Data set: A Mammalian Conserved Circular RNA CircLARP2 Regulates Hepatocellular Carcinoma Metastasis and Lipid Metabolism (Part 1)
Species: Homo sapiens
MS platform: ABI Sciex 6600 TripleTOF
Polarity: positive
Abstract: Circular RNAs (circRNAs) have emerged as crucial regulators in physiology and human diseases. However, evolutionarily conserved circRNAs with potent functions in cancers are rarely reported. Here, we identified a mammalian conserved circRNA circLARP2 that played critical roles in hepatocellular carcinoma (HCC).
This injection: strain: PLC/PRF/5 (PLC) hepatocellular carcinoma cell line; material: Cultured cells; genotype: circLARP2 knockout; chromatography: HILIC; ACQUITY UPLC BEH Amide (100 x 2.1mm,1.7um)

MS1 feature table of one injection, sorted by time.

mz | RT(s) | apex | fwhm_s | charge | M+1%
565.5546 | 1139 | 7.3e6 | 7 | 1 | 38
733.6838 | 1139 | 7.2e6 | 5 | 1 | 53
955.9011 | 1139 | 5.4e6 | 5 | 1 | 71
1077.9750 | 1139 | 2.3e6 | 5 | 1 | 71
933.9195 | 1139 | 1.7e6 | 5 | 1 | 66
1047.0028 | 1140 | 1.8e7 | 6 | 1 | 72
649.5906 | 1140 | 1.3e7 | 6 | 1 | 47
1032.9665 | 1140 | 9.8e6 | 5 | 1 | 78
1037.9223 | 1140 | 2.3e6 | 4 | 1 | 77
1051.9595 | 1140 | 2.0e6 | 6 | 1 | 80
623.5751 | 1142 | 4.6e6 | 7 | 1 | 46
1020.9862 | 1142 | 4.5e6 | 6 | 1 | 78
1006.9504 | 1142 | 3.2e6 | 5 | 1 | 64
813.7445 | 1144 | 4.0e6 | 5 | 1 | 60
808.7892 | 1144 | 2.7e6 | 5 | 1 | 67
1087.0349 | 1144 | 2.3e6 | 6 | 1 | 80
691.6956 | 1144 | 1.9e6 | 6 | 1 | 48
1573.5310 | 1145 | 2.5e6 | 4 | 1 | 123
1061.0188 | 1145 | 2.1e6 | 4 | - | -
1547.5147 | 1146 | 1.2e7 | 5 | 1 | 118
787.7286 | 1146 | 5.3e6 | 5 | 1 | 56
1552.4684 | 1146 | 5.2e6 | 5 | 1 | 107
1127.0661 | 1146 | 2.0e6 | 6 | 1 | 82
243.2104 | 1146 | 1.9e6 | 6 | 1 | 17
810.8027 | 1146 | 1.6e6 | 6 | 1 | 63
257.2259 | 1146 | 1.5e6 | 6 | - | -
782.7735 | 1147 | 4.6e6 | 5 | 1 | 67
1101.0505 | 1148 | 9.9e6 | 6 | 1 | 87
705.7107 | 1148 | 6.9e6 | 5 | 1 | 47
978.9775 | 1148 | 4.1e6 | 5 | 1 | 75
1004.9935 | 1148 | 2.7e6 | 5 | 1 | 75
1075.0347 | 1149 | 1.1e7 | 5 | 1 | 76
1399.3117 | 1149 | 8.5e6 | 5 | 1 | 113
383.3666 | 1149 | 4.3e6 | 8 | 1 | 34
1060.9986 | 1149 | 3.5e6 | 5 | 1 | 80
761.7154 | 1149 | 2.3e6 | 6 | 1 | 65
1049.0188 | 1150 | 3.4e6 | 5 | 1 | 72
1034.9839 | 1151 | 2.3e6 | 6 | 1 | 82
735.7001 | 1151 | 1.9e6 | 5 | 1 | 52
1129.0829 | 1157 | 1.9e6 | 6 | 1 | 78
1103.0671 | 1158 | 3.5e6 | 5 | 1 | 83
1101.0087 | 1163 | 5.6e6 | 5 | 1 | 87
1105.9649 | 1163 | 1.8e6 | 5 | 1 | 89
228.1046 | 1246 | 1.6e6 | 135 | - | -
216.9224 | 1269 | 1.7e6 | 139 | - | -
226.9511 | 1274 | 7.7e6 | 20 | - | -
498.9006 | 1274 | 2.3e6 | 14 | 1 | 8
566.8879 | 1274 | 1.7e6 | 14 | 1 | 8
430.9132 | 1275 | 3.8e6 | 15 | 1 | 9
362.9258 | 1275 | 2.3e6 | 17 | 1 | 9
702.8624 | 1276 | 1.5e6 | 12 | 1 | 11
760.5835 | 1284 | 2.7e7 | 5 | 1 | 49
786.5992 | 1284 | 1.6e7 | 4 | 1 | 47
788.6141 | 1284 | 1.1e7 | 5 | 1 | 50
815.6975 | 1284 | 9.8e6 | 5 | 1 | 52
813.6828 | 1284 | 8.1e6 | 5 | 1 | 50
746.6039 | 1284 | 7.8e6 | 4 | 1 | 48
732.5526 | 1284 | 5.8e6 | 5 | 1 | 42
758.5683 | 1284 | 4.3e6 | 5 | 1 | 48
814.6303 | 1284 | 4.2e6 | 4 | 1 | 48
744.5887 | 1284 | 3.3e6 | 6 | 1 | 51
772.6198 | 1284 | 2.8e6 | 5 | 1 | 46
718.5730 | 1284 | 2.2e6 | 4 | 1 | 43
787.6656 | 1284 | 2.2e6 | 5 | - | -
774.5982 | 1284 | 2.0e6 | 6 | - | -
746.5672 | 1284 | 1.8e6 | 5 | 1 | 47
720.5882 | 1284 | 1.6e6 | 5 | - | -
288.9215 | 1285 | 2.9e6 | 30 | 1 | 5
